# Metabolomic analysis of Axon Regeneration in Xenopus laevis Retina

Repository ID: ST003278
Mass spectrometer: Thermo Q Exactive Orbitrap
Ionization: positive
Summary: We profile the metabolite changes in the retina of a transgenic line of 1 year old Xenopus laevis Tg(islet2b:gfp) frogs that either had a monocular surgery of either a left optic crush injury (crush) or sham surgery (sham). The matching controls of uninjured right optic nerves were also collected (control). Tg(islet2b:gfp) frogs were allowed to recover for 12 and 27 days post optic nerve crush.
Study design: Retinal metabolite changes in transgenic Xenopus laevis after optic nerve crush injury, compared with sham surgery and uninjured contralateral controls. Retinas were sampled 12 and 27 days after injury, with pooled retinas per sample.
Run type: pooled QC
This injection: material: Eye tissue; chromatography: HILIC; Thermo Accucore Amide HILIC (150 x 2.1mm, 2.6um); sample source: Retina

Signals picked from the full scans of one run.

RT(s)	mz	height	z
267	139.0862	2.5e5	-
267	237.0296	2.1e5	-
267	169.1330	2.0e5	-
267	109.0761	1.3e5	-
267	210.1693	1.2e5	-
267	171.1123	1.0e5	-
267	138.0910	9.0e4	-
267	140.0945	8.7e4	-
267	125.0708	8.6e4	-
267	314.1798	7.9e4	-
267	170.1228	7.7e4	-
267	270.3145	7.1e4	-
268	150.1120	1.4e5	-
269	200.0224	1.4e5	-
269	190.1432	7.1e4	-
271	95.0622	8.5e4	-
271	197.0002	8.3e4	-
272	85.0764	1.8e5	-
272	278.2317	1.1e5	-
273	79.9901	9.3e5	-
273	205.0965	7.5e5	-
273	196.0033	6.6e5	-
273	134.1172	4.4e5	-
273	240.1797	4.2e5	-
273	196.1439	2.5e5	-
273	302.1951	2.3e5	1
273	182.1898	2.3e5	-
273	208.1438	1.9e5	-
273	124.0966	1.9e5	-
273	418.2937	1.9e5	-
273	207.1122	1.5e5	-
273	143.0811	1.2e5	-
273	358.2058	1.2e5	-
273	256.0241	9.3e4	-
273	131.1176	9.2e4	-
273	194.1283	8.2e4	-
274	90.0916	7.2e5	-
275	122.0963	3.3e5	-
275	118.0650	1.0e5	-
275	223.1726	7.1e4	-
276	132.0805	1.8e5	-
276	199.0006	1.4e5	-
276	178.1221	9.9e4	-
276	322.2206	9.6e4	-
276	183.1618	8.7e4	-
278	116.1069	6.5e5	-
278	296.2421	3.0e5	-
278	284.0979	2.6e5	-
278	148.1135	2.6e5	-
278	352.1812	2.4e5	-
278	120.0806	1.9e5	-
278	260.0433	1.5e5	-
278	402.2319	1.3e5	-
278	319.1352	1.2e5	-
278	446.2580	1.1e5	-
278	124.0756	1.1e5	-
278	207.2061	9.7e4	-
278	336.2732	8.8e4	-
278	232.1536	7.2e4	-
279	83.0565	2.0e5	-
280	83.0564	2.6e5	-
280	148.1328	1.1e5	-
282	96.0640	5.1e5	-
282	108.0808	1.3e5	-
282	76.0761	8.2e4	-
282	107.0604	8.1e4	-
283	110.0965	1.4e5	-
283	104.0918	7.3e4	-
284	104.1036	4.6e5	1
284	104.1110	4.2e5	-
284	116.0705	8.3e4	-
289	104.1181	1.5e5	-
291	84.0578	4.6e5	-
291	208.1173	3.1e5	-
293	179.1481	8.8e5	-
293	120.1018	2.6e5	-
293	173.1280	2.2e5	-
293	83.0626	1.9e5	-
293	130.0972	1.8e5	-
293	164.1277	1.7e5	-
293	203.9949	9.9e4	-
293	148.1134	9.5e4	-
297	137.1184	6.3e5	-
297	152.1178	7.9e4	-
298	203.2225	2.4e5	-
298	121.0161	1.9e5	-
298	243.1827	9.9e4	-
301	104.1353	9.0e4	-
302	121.0161	7.6e5	-
302	81.9883	5.7e5	-
302	104.1099	3.0e5	-
303	121.9743	2.1e5	-
303	123.9714	7.7e4	-
304	232.1151	9.6e5	1
304	166.1071	7.2e5	1
304	203.2227	6.4e5	1
304	285.3339	6.1e5	-
304	265.1111	5.7e5	1
304	182.0857	5.1e5	-
304	105.1042	4.8e5	-
304	106.9508	4.7e5	-
304	273.1666	3.1e5	1
304	158.9639	2.8e5	-
304	217.1043	2.7e5	1
304	256.2993	2.7e5	1
304	233.0781	2.6e5	1
304	174.9378	2.5e5	-
304	215.1250	2.4e5	-
304	122.9245	2.4e5	-
304	196.2054	1.9e5	1
304	104.9925	1.9e5	-
304	112.8959	1.8e5	-
304	255.1561	1.8e5	-
304	198.0595	1.7e5	-
304	164.1279	1.7e5	-
304	190.9116	1.5e5	-
304	188.9534	1.5e5	-
304	120.9663	1.3e5	-
304	150.0581	1.3e5	-
304	590.3206	1.3e5	1
304	271.1299	1.2e5	-
304	258.8989	1.2e5	-
304	289.1405	1.1e5	-
304	176.0655	1.1e5	-
304	144.1017	1.0e5	-
304	277.1043	9.6e4	-
304	232.8962	9.4e4	-
304	176.1642	8.7e4	-
304	300.3256	8.3e4	-
304	324.2274	8.3e4	-
304	135.0915	8.1e4	-
304	204.9273	7.6e4	-
304	345.2062	7.6e4	-
304	173.0782	7.4e4	-
305	91.1136	4.2e5	-
305	96.9222	3.8e5	-
305	80.9484	2.2e5	-
305	98.9192	1.2e5	-
307	118.1226	4.0e5	-
307	100.1123	3.7e5	-
319	132.0029	9.3e5	1
319	90.9770	7.5e5	-
319	166.1070	6.9e5	-
319	232.1149	5.3e5	1
319	172.9793	5.2e5	1
319	240.9663	4.6e5	1
319	203.2225	4.4e5	-
319	273.1663	4.0e5	1
319	217.1040	3.5e5	1
319	255.1558	3.3e5	1
319	242.9247	3.1e5	-
319	182.0855	2.8e5	-
319	118.0862	2.8e5	1
319	256.2990	2.6e5	1
319	111.0917	2.6e5	-
319	332.3300	2.5e5	1
319	202.1795	2.4e5	1
319	146.0184	2.2e5	1
319	313.1974	2.0e5	1
319	169.9854	2.0e5	-
319	304.2988	2.0e5	1
319	196.2054	2.0e5	1
319	215.1248	2.0e5	-
319	308.9535	1.8e5	1
319	294.9380	1.7e5	-
319	135.0026	1.7e5	-
319	298.3095	1.6e5	1
319	121.0161	1.5e5	1
319	125.1072	1.5e5	-
319	265.1109	1.4e5	1
319	130.1588	1.4e5	-
319	216.9221	1.4e5	-
319	182.1899	1.4e5	-
319	256.9402	1.4e5	-
319	143.0481	1.4e5	-
319	116.0706	1.3e5	1
319	199.9900	1.3e5	-
319	148.0035	1.3e5	-
319	122.0811	1.2e5	-
319	261.1300	1.0e5	1
319	196.1439	1.0e5	1
319	211.0117	1.0e5	-
319	237.9725	1.0e5	-
319	318.2912	9.8e4	1
319	233.0779	9.2e4	-
319	158.1535	9.1e4	-
319	376.9407	8.9e4	-
319	116.1070	8.8e4	-
319	305.1560	8.5e4	-
319	254.9819	8.5e4	-
319	106.0394	8.3e4	-
319	322.9692	8.2e4	-
319	310.9117	8.0e4	-
319	126.0218	7.4e4	-
319	185.9593	7.4e4	-
319	360.3611	7.2e4	1
319	324.9274	7.1e4	-
319	300.3251	7.0e4	-
320	87.0920	1.3e5	-
320	214.0056	8.1e4	-
